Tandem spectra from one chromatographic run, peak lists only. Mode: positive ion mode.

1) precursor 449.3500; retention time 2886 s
mz = [290.1492, 291.1462, 141.0941, 142.1087, 431.4061, 289.0628, 309.2747, 308.1781, 85.1041, 99.0967, 404.3320, 100.1111, 433.1462, 143.1637, 307.1171, 413.4973, 149.0371, 430.3405]
abundance = [100, 86, 73, 55, 41, 35, 35, 24, 20, 16, 13, 11, 11, 10, 8, 6, 5, 4]

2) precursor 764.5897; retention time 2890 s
mz = [623.5233, 184.0138, 706.5686, 579.5881, 624.1920, 719.6733, 746.5151, 526.3002, 701.5548]
abundance = [100, 15, 10, 7, 3, 3, 2, 1, 1]

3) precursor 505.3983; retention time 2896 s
mz = [487.5224, 460.3620, 488.3799, 459.4865, 447.3070, 445.4845, 283.1721, 417.1998, 351.3843, 195.0806, 177.9837, 497.5708, 489.0875, 223.2051, 423.3816, 282.2603, 469.6629, 331.2936]
abundance = [100, 81, 61, 30, 17, 13, 12, 12, 11, 10, 10, 9, 9, 9, 8, 8, 7, 7]

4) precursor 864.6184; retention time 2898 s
mz = [728.6323, 679.7074, 806.6971, 801.4382, 846.8375, 540.6754, 805.8688, 804.7429, 651.6298, 563.1748, 653.3364, 779.6891, 846.2352, 802.4602, 657.8090, 445.3693, 847.7305, 782.7042]
abundance = [100, 49, 46, 26, 20, 15, 13, 13, 12, 10, 10, 9, 7, 6, 6, 6, 6, 5]

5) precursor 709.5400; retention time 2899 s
mz = [184.0726, 185.0762, 186.0769, 124.9994, 187.0804, 127.0036]
abundance = [100, 38, 31, 4, 4, 1]

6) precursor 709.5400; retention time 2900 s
mz = [184.0333, 184.9883, 186.0224, 186.9855, 650.6139]
abundance = [100, 45, 39, 5, 1]

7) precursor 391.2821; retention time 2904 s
mz = [279.1198, 148.9679, 113.0816, 166.9665, 261.0935, 71.0753, 373.3384, 233.1307, 279.8078, 355.4185, 346.1911]
abundance = [100, 97, 32, 19, 18, 12, 4, 2, 1, 1, 1]

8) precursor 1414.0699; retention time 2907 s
mz = [707.6061, 708.5711, 706.6238, 721.6572, 722.6235, 720.6274, 890.6753, 1355.1721, 891.7205, 709.2794, 889.6570, 792.6464, 793.7317]
abundance = [100, 59, 58, 16, 9, 7, 6, 5, 4, 3, 3, 1, 1]

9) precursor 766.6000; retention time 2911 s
mz = [184.0105, 625.5548, 707.5090, 721.3889, 708.5950, 748.5935, 749.5348, 624.5645, 661.3842, 583.4462, 623.6106, 496.4430, 728.6589, 730.5037, 722.6180, 663.6489, 734.7500, 184.8916]
abundance = [100, 45, 36, 27, 21, 14, 10, 7, 6, 6, 5, 5, 4, 3, 2, 2, 2, 2]

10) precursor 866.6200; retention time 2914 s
mz = [681.6044, 848.7134, 807.7096, 808.9017, 728.6537, 683.4834, 625.5626, 828.6990, 627.6553, 780.6724, 849.7390, 795.9948, 730.4824, 811.6621, 725.5088, 597.5520, 582.1849, 785.6859]
abundance = [100, 33, 32, 26, 24, 19, 16, 11, 10, 8, 8, 8, 7, 7, 7, 7, 7, 6]

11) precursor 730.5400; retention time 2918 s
mz = [184.0349, 671.5007, 670.5148, 547.5004, 712.6588, 185.0159, 546.5099, 669.7638, 672.3984, 545.5031, 712.0222, 525.5428]
abundance = [100, 82, 23, 9, 9, 7, 4, 2, 2, 1, 1, 1]

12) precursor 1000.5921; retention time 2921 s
mz = [982.7300, 954.8754, 402.3228, 744.6825, 940.8656, 806.7030, 743.3973, 227.1207, 728.7393, 855.0179, 616.5776, 824.4374, 377.1717, 850.6490, 842.8571, 947.8403, 687.5616, 956.7778]
abundance = [100, 40, 33, 28, 27, 23, 22, 20, 20, 19, 18, 17, 16, 16, 16, 15, 15, 13]

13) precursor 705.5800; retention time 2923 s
mz = [183.9968, 687.7200, 185.0772, 572.6371, 186.0530, 705.5889, 523.6060, 646.6710]
abundance = [100, 25, 17, 7, 7, 4, 4, 1]

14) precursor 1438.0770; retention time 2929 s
mz = [732.5973, 706.6124, 746.6517, 720.6129, 915.6345, 1379.1600, 889.6787, 733.2967, 707.7589, 791.7924]
abundance = [100, 95, 16, 14, 6, 6, 5, 4, 2, 1]

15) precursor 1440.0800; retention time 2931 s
mz = [733.6079, 707.6210, 734.5881, 706.5894, 732.6189, 708.5953, 721.6151, 747.6344, 1381.0525, 748.6453, 720.6908, 722.6077, 746.6351, 917.6593, 890.6694, 916.7079, 891.8096, 889.7441]
abundance = [100, 88, 70, 59, 52, 50, 13, 13, 10, 9, 8, 8, 8, 7, 5, 5, 3, 3]

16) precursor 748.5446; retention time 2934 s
mz = [184.0117, 730.5742, 362.2530, 689.6134, 387.3367, 364.2283, 607.5524, 365.2188, 577.6576, 496.3271, 565.6658, 385.3646, 688.4944, 731.5908, 366.2460, 478.3224, 650.6432, 492.2637]
abundance = [100, 53, 11, 11, 6, 6, 5, 4, 3, 3, 3, 3, 2, 2, 2, 2, 2, 2]

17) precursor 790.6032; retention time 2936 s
mz = [732.6182, 605.6091, 649.5587, 184.0215, 772.7471, 733.8140, 526.3746]
abundance = [100, 95, 30, 12, 3, 2, 1]

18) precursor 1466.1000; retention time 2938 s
mz = [733.6196, 732.6603, 734.5697, 747.6198, 748.6370, 746.5984, 916.6923, 1407.1918, 917.7444, 915.6736, 735.2155, 818.7190, 819.7068]
abundance = [100, 67, 59, 14, 10, 9, 6, 5, 4, 3, 2, 1, 1]

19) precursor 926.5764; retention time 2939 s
mz = [908.7910, 867.6628, 823.2086, 848.7101, 634.6973, 866.6918, 904.8782, 726.6512, 784.4423, 868.3300, 769.6537, 790.6050, 838.6896, 419.1203, 729.7491, 742.4530, 542.3057, 520.4326]
abundance = [100, 67, 42, 37, 35, 35, 33, 32, 26, 25, 23, 21, 21, 21, 18, 17, 17, 16]

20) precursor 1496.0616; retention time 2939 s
mz = [764.6804, 748.6636, 733.6185, 1131.1473, 1130.3063, 765.6852, 1438.0903, 707.7280, 747.5897, 749.6503, 857.3557, 706.6341, 791.7823, 790.7006, 732.6683, 778.6421, 1144.4894, 1017.8136]
abundance = [100, 63, 55, 52, 47, 42, 38, 31, 28, 27, 26, 24, 23, 20, 20, 19, 19, 15]

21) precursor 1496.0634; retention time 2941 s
mz = [748.6353, 764.6843, 1130.2288, 732.6760, 1130.8947, 790.7068, 1437.1835, 763.4052, 746.7012, 1002.3723, 804.8280, 1132.3788, 706.7198, 1091.4768, 849.8882, 931.4529, 598.9117, 930.4716]
abundance = [100, 97, 94, 84, 36, 34, 29, 25, 21, 13, 13, 13, 11, 9, 9, 9, 8, 8]

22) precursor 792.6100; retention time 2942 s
mz = [623.5302, 607.5946, 734.6270, 651.5734, 184.0143, 774.6564, 733.6208, 606.5758, 754.6299, 605.6862, 775.6855, 732.8835, 755.6903, 609.6172, 649.8146, 650.6684, 608.5432, 729.7412]
abundance = [100, 48, 38, 27, 22, 17, 12, 8, 6, 6, 4, 3, 3, 3, 2, 2, 2, 2]

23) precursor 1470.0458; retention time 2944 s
mz = [184.0723, 185.0766, 186.0772, 1298.5293, 478.3309, 125.0006, 104.1055, 198.0864, 632.5717, 515.2283, 1155.5024, 607.0600, 1014.4418, 1393.8235, 616.0131, 197.8428, 395.9757, 1309.5126]
abundance = [100, 15, 13, 6, 4, 4, 3, 3, 3, 3, 3, 3, 3, 3, 3, 3, 3, 3]

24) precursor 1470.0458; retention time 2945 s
mz = [735.6393, 1104.2986, 733.5613, 734.5786, 736.7284, 764.7417, 1118.0703, 1104.9022, 1411.1252, 748.5573, 737.6835, 1117.3529, 738.5869, 706.6439, 990.3735, 747.5796, 720.6736, 1116.6299]
abundance = [100, 94, 76, 72, 69, 55, 54, 45, 45, 44, 43, 37, 30, 26, 19, 17, 15, 14]

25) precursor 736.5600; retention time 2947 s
mz = [184.0399, 185.0396, 186.0177, 186.9979, 188.0282, 677.6466, 718.7250, 499.4665, 595.5490, 500.4403]
abundance = [100, 48, 44, 13, 3, 2, 2, 2, 1, 1]

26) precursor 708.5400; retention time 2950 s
mz = [184.0725, 185.0762, 186.0769, 124.9993]
abundance = [100, 27, 12, 3]

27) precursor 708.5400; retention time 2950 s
mz = [184.0277, 184.9992, 185.9931]
abundance = [100, 31, 15]

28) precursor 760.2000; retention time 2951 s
mz = [371.1074, 355.0908, 184.0191, 445.1570, 429.1139, 267.0016, 700.4932, 341.0233, 281.0177, 184.9140, 701.5370, 373.0555, 476.3528, 742.6406, 503.1342, 505.1790, 478.4249, 223.1247]
abundance = [100, 95, 61, 48, 28, 13, 11, 10, 9, 6, 5, 5, 5, 5, 4, 4, 3, 3]

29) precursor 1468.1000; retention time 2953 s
mz = [184.0724, 185.0761, 186.0768, 124.9993, 198.0878, 98.9839, 734.5554, 735.5634, 187.0804, 1297.6656]
abundance = [100, 21, 10, 5, 2, 2, 1, 1, 1, 1]

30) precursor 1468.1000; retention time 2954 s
mz = [734.6093, 735.5762, 733.6273, 732.6132, 736.6434, 748.6884, 749.5957, 747.6337, 1409.1613, 918.8363, 917.6940, 750.6827, 916.8173, 746.6144, 919.7898, 859.7141, 819.7401, 1114.7083]
abundance = [100, 77, 72, 26, 25, 15, 12, 11, 9, 6, 5, 4, 4, 3, 3, 2, 1, 1]

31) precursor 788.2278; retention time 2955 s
mz = [184.0724, 646.4860, 164.0076, 120.9657, 624.5038, 647.4896, 185.0764, 625.5064, 645.4787, 744.4595, 124.9993, 104.1068, 604.4570, 488.2220, 145.9979, 165.0124, 623.4919, 664.5005]
abundance = [100, 46, 20, 18, 13, 12, 5, 4, 4, 3, 3, 2, 2, 2, 2, 1, 1, 1]

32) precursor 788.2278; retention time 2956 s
mz = [744.5890, 646.5367, 603.5731, 745.5542, 183.9624, 647.5461, 728.4895, 729.5719, 645.5242, 664.6273, 743.5212, 371.1816, 769.7238, 770.6899, 660.4872, 355.0862, 604.3606, 746.4268]
abundance = [100, 79, 66, 29, 27, 26, 15, 14, 7, 7, 6, 5, 4, 4, 4, 3, 3, 3]

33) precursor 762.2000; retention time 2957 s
mz = [183.9814, 702.5394, 744.5524, 371.0399, 373.1223, 355.0482, 577.5452, 357.0491, 703.5134, 447.0746, 372.0775, 356.0588, 743.5885, 431.0479, 429.1469, 478.3096, 578.5753, 445.1565]
abundance = [100, 40, 35, 25, 23, 21, 21, 20, 19, 17, 15, 12, 10, 10, 9, 8, 8, 7]

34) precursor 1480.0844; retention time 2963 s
mz = [748.6104, 732.6511, 1421.1559, 762.6598, 746.6044, 1113.8213, 931.6545, 733.7061, 1127.4888, 749.5754, 730.6891, 915.7902, 835.7659, 1114.7245, 1391.3115]
abundance = [100, 42, 11, 9, 8, 5, 3, 3, 3, 2, 2, 2, 2, 2, 1]

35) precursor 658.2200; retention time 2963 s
mz = [237.0784, 239.0748, 238.0788, 163.0599, 311.0971, 313.0942, 312.0980, 181.0703, 223.0623, 299.0607]
abundance = [100, 42, 29, 7, 4, 4, 2, 2, 1, 1]

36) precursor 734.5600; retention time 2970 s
mz = [184.0185, 184.9998, 185.9857, 498.3629]
abundance = [100, 27, 12, 1]

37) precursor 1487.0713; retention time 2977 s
mz = [782.6085, 706.5715, 755.5961, 756.5717, 754.5822, 965.6588, 783.5763, 796.6357, 966.6562, 720.5992, 572.5958, 696.5963, 705.6440, 695.6451, 1429.1490, 571.4838, 732.6019, 697.5081]
abundance = [100, 82, 45, 25, 22, 16, 16, 14, 12, 11, 9, 9, 7, 6, 6, 5, 5, 5]

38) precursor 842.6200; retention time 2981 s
mz = [784.6229, 657.6361, 783.5032, 824.7021, 656.6649, 655.6957, 184.0729, 658.3152, 744.6337, 755.5841, 659.5280, 825.7158, 842.6215, 785.6134, 806.7446, 476.3879, 779.7460, 807.6605]
abundance = [100, 85, 22, 15, 15, 9, 6, 6, 3, 3, 2, 2, 2, 2, 2, 2, 2, 2]

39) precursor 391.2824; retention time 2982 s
mz = [148.9869, 279.1345, 113.0942, 166.9912, 261.0110, 373.3862, 279.7962, 233.1482, 277.9765, 259.7137, 383.0241, 355.4328]
abundance = [100, 91, 33, 21, 21, 4, 4, 2, 2, 1, 1, 1]

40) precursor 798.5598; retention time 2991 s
mz = [780.6713, 184.0385, 414.2930, 739.5931, 385.3282, 738.6985, 478.5075, 740.6654, 613.6163, 657.6685, 496.5096, 615.5450, 781.4917, 184.8351, 415.2104, 614.5515, 542.4247, 594.6018]
abundance = [100, 86, 48, 15, 11, 10, 9, 8, 7, 6, 5, 5, 4, 3, 2, 2, 2, 1]

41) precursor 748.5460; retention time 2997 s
mz = [388.2354, 183.9999, 730.5607, 361.2316, 390.2200, 689.5902, 688.5463, 388.8742, 607.5161, 496.3498, 362.2165, 290.3004, 565.5482, 484.2751, 359.3022, 364.3214, 623.5868, 731.4874]
abundance = [100, 45, 35, 24, 6, 5, 5, 5, 5, 2, 2, 2, 2, 1, 1, 1, 1, 1]

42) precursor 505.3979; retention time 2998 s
mz = [487.3474, 460.3112, 488.4264, 416.7571, 281.1404, 497.0679, 283.0915, 489.2546, 442.1733, 446.3989, 447.3795, 445.2883, 379.3634, 444.5014, 463.2626, 282.1043, 314.0234, 223.0834]
abundance = [100, 36, 35, 23, 19, 18, 15, 15, 12, 12, 11, 10, 10, 9, 8, 8, 8, 8]

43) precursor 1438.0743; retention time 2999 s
mz = [733.6658, 732.6421, 707.6160, 706.5743, 747.7273, 916.6954, 720.6273, 746.6989, 721.6202, 1380.1787, 915.8851, 734.5927, 890.6815, 917.6859, 889.5819, 708.6423, 818.8422, 830.9446]
abundance = [100, 93, 89, 86, 16, 15, 13, 12, 11, 9, 7, 6, 6, 6, 5, 3, 1, 1]

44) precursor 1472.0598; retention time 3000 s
mz = [766.6624, 740.4469, 1454.3112, 754.7582, 767.8159, 1355.3351, 782.6277, 764.6488, 746.7401, 692.6481, 1118.8799, 681.5200, 1331.1371, 763.6115, 741.2186, 557.3781, 748.6866, 1106.0312]
abundance = [100, 76, 39, 36, 36, 30, 24, 20, 19, 18, 16, 15, 15, 15, 14, 14, 13, 13]

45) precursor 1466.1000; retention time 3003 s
mz = [733.6152, 732.6101, 734.6183, 747.6156, 748.6793, 746.6421, 916.6420, 1407.1370, 917.7130, 915.6227, 818.6685, 819.8217]
abundance = [100, 61, 61, 15, 9, 9, 6, 6, 5, 3, 1, 1]

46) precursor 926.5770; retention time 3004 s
mz = [908.7635, 866.8881, 909.7383, 799.7549, 868.6786, 670.2771, 780.7115, 806.6687, 443.7808, 821.6626, 917.8093, 849.4338, 765.6875, 413.3856, 526.5433, 807.6957, 683.5190, 753.2953]
abundance = [100, 36, 34, 24, 23, 22, 19, 18, 15, 14, 14, 14, 13, 13, 12, 12, 12, 12]

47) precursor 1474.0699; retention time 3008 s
mz = [742.6031, 784.6583, 1456.2213, 1108.4880, 915.7378, 733.5634, 782.7531, 692.6346, 857.6697, 785.4287, 941.7118, 671.4404, 1332.8314, 1381.0748, 873.7012, 743.4579, 754.7290, 690.4628]
abundance = [100, 41, 29, 29, 22, 21, 19, 19, 19, 19, 17, 16, 16, 16, 16, 15, 15, 14]

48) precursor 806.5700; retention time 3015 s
mz = [746.5453, 183.9917, 747.5200, 622.5717, 745.5426, 623.5219, 621.5764, 788.6703, 748.5085, 550.3594, 478.4360, 496.2960]
abundance = [100, 76, 44, 14, 9, 6, 4, 2, 2, 1, 1, 1]

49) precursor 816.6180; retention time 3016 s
mz = [675.6168, 631.6442, 758.6193, 184.0207, 798.6671, 630.9825, 757.6313, 629.6813, 756.7759, 797.7655, 676.6722, 632.5258, 759.3606, 185.0291, 478.4622, 799.5269, 780.6675, 674.5912]
abundance = [100, 55, 50, 22, 18, 8, 7, 5, 5, 4, 2, 2, 2, 2, 2, 2, 1, 1]

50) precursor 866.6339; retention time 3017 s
mz = [681.6921, 848.6288, 808.6511, 781.6768, 806.5895, 807.6403, 784.6892, 849.5465, 754.6213, 769.5590, 813.7427, 725.8695, 831.6561, 760.9656, 627.5552, 755.6432, 184.1978, 785.6577]
abundance = [100, 31, 25, 24, 21, 19, 13, 12, 11, 10, 10, 9, 6, 6, 6, 6, 6, 5]

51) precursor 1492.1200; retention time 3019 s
mz = [759.6227, 733.6354, 758.6461, 732.6028, 734.6113, 760.6217, 773.6392, 747.6373, 1433.1780, 774.6082, 748.5994, 746.6328, 942.7433, 772.6512, 943.7844, 916.7225, 917.7756, 915.7472]
abundance = [100, 90, 62, 53, 53, 52, 15, 12, 12, 9, 9, 9, 7, 6, 6, 5, 4, 3]

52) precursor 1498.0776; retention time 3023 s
mz = [965.8140, 782.7776, 767.6438, 1440.2227, 733.7845, 717.8158, 740.7059, 754.7787, 750.7275, 796.7087, 780.7000, 732.7290, 944.7269, 766.6453, 749.7571, 758.7794, 747.7072, 741.7451]
abundance = [100, 88, 59, 48, 45, 42, 39, 30, 28, 25, 24, 23, 21, 19, 17, 15, 14, 14]

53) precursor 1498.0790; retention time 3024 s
mz = [766.7952, 732.7257, 1439.0748, 758.7537, 748.6229, 749.5612, 740.7460, 1130.2609, 790.6692, 625.4384, 765.6926, 917.6836, 1480.0072, 718.0684, 809.6100, 739.7518, 597.6781, 695.6703]
abundance = [100, 99, 76, 63, 62, 52, 44, 43, 40, 36, 35, 33, 31, 29, 28, 27, 27, 27]

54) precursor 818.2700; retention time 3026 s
mz = [503.0703, 741.1313, 429.1228, 281.0237, 445.1407, 371.0867, 755.2949, 355.0696, 676.6101, 519.1046, 677.6134, 340.9882, 267.0075, 633.6243, 759.5538, 184.1379, 800.5807, 799.6852]
abundance = [100, 50, 48, 43, 32, 30, 28, 24, 20, 19, 14, 9, 8, 8, 7, 6, 5, 4]

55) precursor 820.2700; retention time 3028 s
mz = [505.1705, 757.2458, 504.1301, 743.3542, 761.5397, 283.0674, 447.1957, 431.0846, 429.2060, 281.0526, 503.2797, 430.1821, 184.0228, 355.0998, 446.1662, 282.0788, 372.0856, 521.2618]
abundance = [100, 60, 56, 45, 44, 31, 30, 30, 30, 25, 24, 20, 20, 18, 16, 15, 14, 12]

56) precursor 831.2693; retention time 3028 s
mz = [647.4979, 146.9812, 648.5025, 184.0725, 625.5154, 771.4906, 626.5204, 772.4940, 339.2887, 489.2370, 185.0754, 478.3267, 104.1068, 95.0855, 476.3053, 340.2917, 109.1003, 549.4788]
abundance = [100, 76, 47, 39, 16, 12, 7, 7, 6, 3, 3, 3, 2, 1, 1, 1, 1, 1]

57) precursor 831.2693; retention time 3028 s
mz = [771.5973, 772.5587, 647.5850, 648.5669, 770.6873, 812.6401, 184.0746, 813.7056, 478.4492]
abundance = [100, 45, 13, 7, 3, 2, 2, 1, 1]

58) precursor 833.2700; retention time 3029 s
mz = [773.5310, 183.9604, 774.5714, 772.6166, 649.6222, 648.5991, 814.6157, 815.5754, 184.9670, 647.5157, 650.8248, 478.4402, 355.1611, 280.9418, 775.3802, 504.1851, 356.1324, 494.1963]
abundance = [100, 76, 29, 20, 12, 11, 10, 8, 8, 7, 3, 3, 3, 2, 2, 2, 2, 2]

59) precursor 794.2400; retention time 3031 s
mz = [745.1238, 507.1221, 505.1060, 759.2036, 653.5939, 506.1139, 652.5695, 431.0910, 433.1336, 373.0901, 283.0253, 447.1212, 280.9592, 432.1713, 357.0555, 183.9641, 504.1729, 281.9637]
abundance = [100, 38, 34, 34, 28, 23, 20, 19, 13, 11, 11, 10, 10, 10, 9, 9, 9, 7]

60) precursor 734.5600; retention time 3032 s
mz = [184.0017, 184.9823, 185.9665]
abundance = [100, 25, 11]

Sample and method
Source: Mus musculus
Acquired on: LTQ Orbitrap Velos
Preparation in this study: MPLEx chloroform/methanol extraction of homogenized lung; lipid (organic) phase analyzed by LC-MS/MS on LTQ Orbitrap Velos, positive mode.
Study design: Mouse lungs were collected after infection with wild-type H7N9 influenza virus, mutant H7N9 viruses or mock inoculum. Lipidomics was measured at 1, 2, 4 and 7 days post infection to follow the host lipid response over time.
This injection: treatment: mock infection (PBS); method: lipidomics LC-MS/MS positive mode, LTQ Orbitrap Velos; material: lung; time: 4 days
Dataset: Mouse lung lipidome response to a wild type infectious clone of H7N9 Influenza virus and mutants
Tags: omics, lipidomics, H7N9
MassIVE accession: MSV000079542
